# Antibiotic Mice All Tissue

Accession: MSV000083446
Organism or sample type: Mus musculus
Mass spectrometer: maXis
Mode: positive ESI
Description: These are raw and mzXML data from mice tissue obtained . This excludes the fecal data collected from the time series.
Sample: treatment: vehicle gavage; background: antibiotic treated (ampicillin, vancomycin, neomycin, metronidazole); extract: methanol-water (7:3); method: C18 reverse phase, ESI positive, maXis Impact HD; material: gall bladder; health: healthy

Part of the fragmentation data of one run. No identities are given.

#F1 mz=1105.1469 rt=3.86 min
++++ (above 50% of base peak): 662.4074
+++ (20-50%): 1031.6034 / 480.2766 / 663.4070 / 147.1132
++ (5-20%): 1032.6074 / 516.2996 / 664.4104 / 481.2848 / 498.2895

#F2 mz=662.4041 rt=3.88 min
++++ (above 50% of base peak): 147.1128
+++ (20-50%): 130.0867
++ (5-20%): 148.1143 / 84.0839
+ (below 5%): 131.0915 / 243.2131 / 226.0515

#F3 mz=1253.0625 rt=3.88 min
++++ (above 50% of base peak): 1031.5977 / 662.3999 / 1032.5956 / 480.2812
+++ (20-50%): 1033.5962 / 663.4103 / 498.2861 / 481.2766
++ (5-20%): 516.3036 / 664.4097

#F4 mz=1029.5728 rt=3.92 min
++++ (above 50% of base peak): 480.2777
+++ (20-50%): 481.2807 / 498.2881
++ (5-20%): 462.2672 / 516.2993 / 499.2907 / 496.2729 / 482.2789
+ (below 5%): 463.2704 / 517.3010

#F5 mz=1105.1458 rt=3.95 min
++++ (above 50% of base peak): 662.4045
+++ (20-50%): 1031.5928 / 663.4043 / 147.1130 / 1032.5879
++ (5-20%): 480.2747 / 664.4106 / 660.3860 / 498.2881 / 516.2977

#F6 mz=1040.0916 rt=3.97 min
++++ (above 50% of base peak): 532.2937
+++ (20-50%): 533.2982 / 480.2788 / 1031.5906 / 1032.5919
++ (5-20%): 514.2853 / 496.2715 / 498.2875 / 516.2977 / 534.2930

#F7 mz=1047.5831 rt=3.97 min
++++ (above 50% of base peak): 478.2614 / 532.2933 / 514.2819 / 496.2718
+++ (20-50%): 533.2969 / 479.2630
++ (5-20%): 515.2873 / 460.2494 / 497.2753 / 480.2719

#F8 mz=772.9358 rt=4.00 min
++++ (above 50% of base peak): 496.2724
+++ (20-50%): 480.2783 / 497.2741 / 462.2662 / 478.2615 / 498.2834
++ (5-20%): 514.2826 / 481.2843 / 463.2707 / 479.2628

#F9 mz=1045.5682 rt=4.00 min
++++ (above 50% of base peak): 496.2733 / 478.2637
+++ (20-50%): 514.2819 / 532.2930 / 497.2783 / 498.2817
++ (5-20%): 479.2657 / 515.2909 / 536.3065 / 460.2547

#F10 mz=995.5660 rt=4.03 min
++++ (above 50% of base peak): 464.2821
++ (5-20%): 496.2718 / 482.2907 / 465.2868 / 498.2856 / 462.2714 / 480.2758 / 478.2622 / 500.3023
+ (below 5%): 464.2137

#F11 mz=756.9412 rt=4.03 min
++++ (above 50% of base peak): 464.2810 / 462.2657
+++ (20-50%): 480.2766 / 498.2871 / 465.2851
++ (5-20%): 463.2700 / 482.2910 / 516.2979 / 481.2787 / 499.2902

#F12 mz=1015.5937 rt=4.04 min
++++ (above 50% of base peak): 462.2660 / 480.2764 / 498.2878
+++ (20-50%): 463.2693 / 516.2974
++ (5-20%): 464.2779 / 481.2802 / 499.2903 / 337.2513 / 482.2819

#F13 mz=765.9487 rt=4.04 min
++++ (above 50% of base peak): 462.2665 / 498.2879 / 480.2768
+++ (20-50%): 516.2988 / 463.2701 / 499.2919 / 481.2802
++ (5-20%): 464.2771 / 517.3027 / 337.2503

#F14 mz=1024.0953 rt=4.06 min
++++ (above 50% of base peak): 516.3000 / 498.2919
+++ (20-50%): 480.2732 / 1015.5847 / 1016.6082 / 517.3029 / 499.3030
++ (5-20%): 462.2672 / 481.2838 / 518.2946

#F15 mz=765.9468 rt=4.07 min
++++ (above 50% of base peak): 462.2674 / 498.2885 / 480.2763
+++ (20-50%): 516.2997 / 481.2825 / 463.2686
++ (5-20%): 499.2885 / 464.2761 / 462.2121 / 482.2886

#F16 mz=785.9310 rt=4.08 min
++++ (above 50% of base peak): 462.2653 / 480.2762
+++ (20-50%): 498.2855 / 463.2707 / 481.2810 / 516.2969
++ (5-20%): 337.2520 / 499.2909 / 464.2661 / 482.2824

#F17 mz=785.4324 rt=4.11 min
++++ (above 50% of base peak): 462.2662 / 480.2766
+++ (20-50%): 498.2872 / 463.2690
++ (5-20%): 481.2802 / 516.2985 / 499.2917 / 337.2506 / 464.2677 / 482.2762

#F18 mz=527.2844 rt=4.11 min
++++ (above 50% of base peak): 462.2664
+++ (20-50%): 484.2347 / 463.2700 / 520.2568 / 337.2523 / 502.2459
++ (5-20%): 485.2369 / 473.2534 / 521.2590 / 486.2359

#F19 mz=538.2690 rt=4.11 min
++++ (above 50% of base peak): 538.2684
+++ (20-50%): 484.2358 / 520.2585 / 502.2481
++ (5-20%): 485.2387 / 521.2625 / 503.2505 / 522.2590 / 462.2706 / 486.2363

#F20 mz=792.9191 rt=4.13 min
++++ (above 50% of base peak): 462.2666 / 480.2769
+++ (20-50%): 498.2878 / 463.2697
++ (5-20%): 481.2811 / 516.2974 / 499.2903 / 337.2525 / 464.2662 / 517.3021

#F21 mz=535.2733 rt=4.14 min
++++ (above 50% of base peak): 462.2663
+++ (20-50%): 463.2689 / 500.2130 / 337.2503
++ (5-20%): 518.2236 / 520.2575 / 501.2144 / 480.2765 / 464.2671 / 481.2374

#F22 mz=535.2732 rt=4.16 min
++++ (above 50% of base peak): 462.2674
+++ (20-50%): 500.2151 / 463.2704 / 337.2525
++ (5-20%): 518.2268 / 480.2773 / 464.2694 / 481.2414 / 501.2159 / 338.2533

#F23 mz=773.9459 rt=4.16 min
++++ (above 50% of base peak): 462.2676 / 480.2776 / 498.2880
+++ (20-50%): 516.2987 / 463.2700 / 481.2814 / 499.2921
++ (5-20%): 517.3026 / 337.2519 / 464.2679

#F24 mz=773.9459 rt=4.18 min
++++ (above 50% of base peak): 462.2673 / 480.2784 / 498.2888
+++ (20-50%): 516.2996 / 463.2708 / 481.2807 / 499.2918
++ (5-20%): 517.3016 / 337.2528 / 464.2693

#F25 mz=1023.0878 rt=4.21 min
++++ (above 50% of base peak): 516.3012 / 498.2878 / 1013.5742
+++ (20-50%): 480.2777 / 517.3018 / 1014.5897 / 499.2949 / 462.2681
++ (5-20%): 1015.5995 / 481.2816

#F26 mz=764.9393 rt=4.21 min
++++ (above 50% of base peak): 462.2679 / 480.2783
+++ (20-50%): 498.2879 / 463.2716 / 516.2997
++ (5-20%): 499.2930 / 481.2814 / 337.2489 / 464.2709 / 517.3120

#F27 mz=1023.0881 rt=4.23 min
++++ (above 50% of base peak): 498.2880 / 516.2996 / 480.2780
+++ (20-50%): 1013.5732 / 1014.5836 / 462.2654 / 499.2953 / 1015.5973
++ (5-20%): 517.2984 / 518.3096

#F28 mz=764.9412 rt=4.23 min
++++ (above 50% of base peak): 462.2649 / 498.2859 / 480.2757
+++ (20-50%): 516.2968 / 463.2719 / 499.2918 / 481.2809
++ (5-20%): 464.2786 / 517.2963 / 337.2541

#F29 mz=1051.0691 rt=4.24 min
++++ (above 50% of base peak): 498.2884 / 516.2971 / 1031.5945 / 1032.5952 / 480.2769
+++ (20-50%): 1033.5820 / 462.2609
++ (5-20%): 517.3002 / 499.2993 / 463.2573

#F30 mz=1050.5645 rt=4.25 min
++++ (above 50% of base peak): 516.2968 / 498.2899 / 1031.5857 / 480.2791
+++ (20-50%): 462.2731 / 1032.6034 / 517.3013 / 1033.5911
++ (5-20%): 481.2820 / 499.2861
